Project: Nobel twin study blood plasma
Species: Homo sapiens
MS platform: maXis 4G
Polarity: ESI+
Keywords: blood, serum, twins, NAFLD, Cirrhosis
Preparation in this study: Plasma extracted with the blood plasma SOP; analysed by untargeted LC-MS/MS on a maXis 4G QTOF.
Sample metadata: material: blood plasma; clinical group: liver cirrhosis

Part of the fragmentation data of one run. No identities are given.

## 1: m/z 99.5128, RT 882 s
> 78.9994 12.77
> 79.9978 7.37
> 88.0050 63.92
> 89.0026 21.73
> 97.0100 100.00
> 98.0078 32.54

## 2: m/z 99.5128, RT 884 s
> 79.0007 15.26
> 79.0163 6.50
> 79.9962 4.33
> 87.0067 8.01
> 88.0050 53.81
> 88.0239 15.69
> 89.0027 9.84
> 97.0100 100.00
> 97.0285 35.74
> 98.0069 20.20

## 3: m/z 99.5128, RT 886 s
> 76.9343 4.15
> 77.9993 5.24
> 78.9996 20.85
> 83.9953 5.61
> 87.0051 7.68
> 88.0047 76.46
> 88.0229 27.08
> 89.0020 15.86
> 94.0296 4.27
> 96.0086 5.12
> 96.0332 5.85
> 97.0106 100.00
> 97.0278 24.39
> 98.0081 33.67

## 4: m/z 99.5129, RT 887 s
> 76.0168 5.97
> 77.9975 11.65
> 79.0194 5.53
> 84.9461 4.95
> 87.0044 34.35
> 87.0268 8.15
> 88.0051 79.93
> 88.0235 10.63
> 89.0017 12.66
> 96.0109 11.21
> 97.0104 100.00
> 97.0288 25.02
> 97.9912 4.95
> 98.0108 13.10

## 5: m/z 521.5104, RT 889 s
> 214.9200 12.48
> 229.9208 5.95
> 238.9587 7.39
> 247.9385 7.10
> 250.9135 4.99
> 302.8127 4.80
> 335.1946 5.09
> 433.9370 9.31
> 442.4922 5.37
> 451.4934 20.73
> 498.4916 88.57
> 498.9909 17.85
> 507.4998 100.00
> 507.9940 15.45
> 510.0034 8.83
> 516.5033 14.78
> 517.0054 7.39
> 519.0022 5.57

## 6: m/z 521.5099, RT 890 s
> 95.0101 5.44
> 256.9675 4.28
> 319.9315 5.17
> 442.4857 5.37
> 451.4913 9.25
> 498.4925 49.46
> 498.9947 7.01
> 499.0359 4.15
> 499.9823 4.56
> 507.4959 100.00
> 508.0001 14.62
> 508.1728 5.10
> 516.5060 8.09

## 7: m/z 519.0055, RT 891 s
> 140.9251 6.07
> 168.9804 12.14
> 218.8682 5.83
> 229.9287 8.81
> 247.9303 10.12
> 273.9472 5.83
> 394.8808 7.26
> 435.9917 7.03
> 451.4882 17.61
> 459.8744 5.95
> 469.8154 10.71
> 491.9963 6.67
> 498.4937 75.59
> 498.9924 14.28
> 499.4882 7.62
> 502.9998 6.55
> 507.4958 100.00
> 508.0016 19.76

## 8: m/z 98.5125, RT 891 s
> 77.9997 19.36
> 79.0182 13.68
> 82.9970 11.10
> 87.0044 100.00
> 88.0049 17.38
> 88.0242 17.44
> 94.0292 4.38
> 96.0097 96.04
> 97.0108 23.06

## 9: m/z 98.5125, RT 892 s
> 78.0001 14.39
> 78.9979 5.84
> 79.0198 6.00
> 82.9958 4.34
> 86.0062 5.97
> 87.0047 100.00
> 88.0247 11.96
> 90.9498 4.58
> 96.0094 98.10
> 97.0102 11.35

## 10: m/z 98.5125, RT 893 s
> 77.9991 19.31
> 86.0068 5.97
> 87.0046 100.00
> 96.0097 75.10
> 97.0097 7.25

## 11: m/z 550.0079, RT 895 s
> 115.9598 22.89
> 133.9699 14.38
> 229.9233 5.59
> 498.4923 4.78
> 507.4959 5.07
> 525.9948 8.41
> 526.9930 100.00
> 527.4935 28.32
> 527.9953 9.80
> 536.9958 6.10
> 538.4999 5.21

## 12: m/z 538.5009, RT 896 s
> 274.8007 9.66
> 308.8920 6.23
> 318.7891 9.53
> 321.9258 12.23
> 354.8180 13.70
> 395.4853 14.79
> 424.4757 6.23
> 442.7623 6.73
> 455.9584 7.34
> 498.4920 84.62
> 498.7018 6.23
> 498.9987 19.43
> 507.4969 100.00
> 508.0018 14.06
> 509.9998 6.97
> 519.0132 13.09
> 526.9897 14.18
> 527.4896 7.82

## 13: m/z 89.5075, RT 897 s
> 77.9999 22.91
> 81.9372 10.64
> 82.9970 11.02
> 86.0075 11.83
> 87.0044 100.00
> 88.0058 5.09

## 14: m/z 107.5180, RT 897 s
> 77.9991 16.58
> 81.9381 19.68
> 86.0069 7.82
> 87.0044 100.00
> 90.9474 7.83
> 95.0123 4.42
> 96.0102 39.67
> 99.9488 12.38

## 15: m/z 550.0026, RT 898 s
> 115.9604 10.77
> 133.9702 7.47
> 508.9848 24.02
> 509.4806 4.57
> 509.9825 6.01
> 517.9845 8.47
> 525.9977 5.39
> 526.9920 100.00
> 527.4941 24.39
> 527.9930 12.17
> 536.9982 9.14
> 538.5025 4.03

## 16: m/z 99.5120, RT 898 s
> 77.9993 19.93
> 81.9379 5.89
> 87.0046 100.00
> 90.9479 4.88
> 96.0101 30.71
> 97.0094 4.36

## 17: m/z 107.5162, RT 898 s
> 77.0016 4.02
> 77.9990 26.93
> 86.0069 7.44
> 87.0048 100.00
> 89.9395 4.38
> 95.0125 5.23
> 96.0104 27.49
> 99.9492 6.89
> 105.0153 4.02

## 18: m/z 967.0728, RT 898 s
> 115.9787 7.13
> 225.8885 9.31
> 244.0565 7.13
> 272.8986 7.53
> 272.9816 7.13
> 442.7255 7.53
> 450.1027 9.50
> 453.9378 10.30
> 545.9544 8.91
> 564.9561 7.32
> 677.9725 8.51
> 703.8163 10.30
> 739.9994 7.92
> 789.9930 18.02
> 838.4909 8.12
> 872.4889 8.72
> 922.0062 100.00
> 923.0001 15.44

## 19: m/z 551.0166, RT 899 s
> 115.9604 19.36
> 133.9713 6.87
> 508.9807 5.70
> 517.9852 4.85
> 519.0103 6.10
> 525.9985 5.69
> 526.9918 77.00
> 527.4938 17.94
> 529.4977 9.31
> 537.4996 5.28
> 538.5008 100.00
> 539.0030 21.88
> 539.4996 15.87
> 540.4965 8.81

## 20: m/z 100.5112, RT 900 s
> 78.0001 21.46
> 87.0047 100.00
> 88.0234 6.20
> 90.9479 6.49
> 96.0099 35.74
> 97.0100 9.65
> 97.0286 5.90
> 98.0063 4.86

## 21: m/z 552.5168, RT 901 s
> 115.9607 21.42
> 133.9711 9.34
> 508.9809 19.80
> 517.9854 7.00
> 518.5051 5.15
> 519.0091 7.12
> 526.9930 100.00
> 527.4952 30.10
> 527.9960 9.72
> 529.4958 13.89
> 530.0007 4.83
> 530.4956 4.83
> 536.9982 9.59
> 538.5001 99.02
> 539.0040 45.12
> 539.4991 29.15
> 539.9977 10.18
> 540.4948 9.04
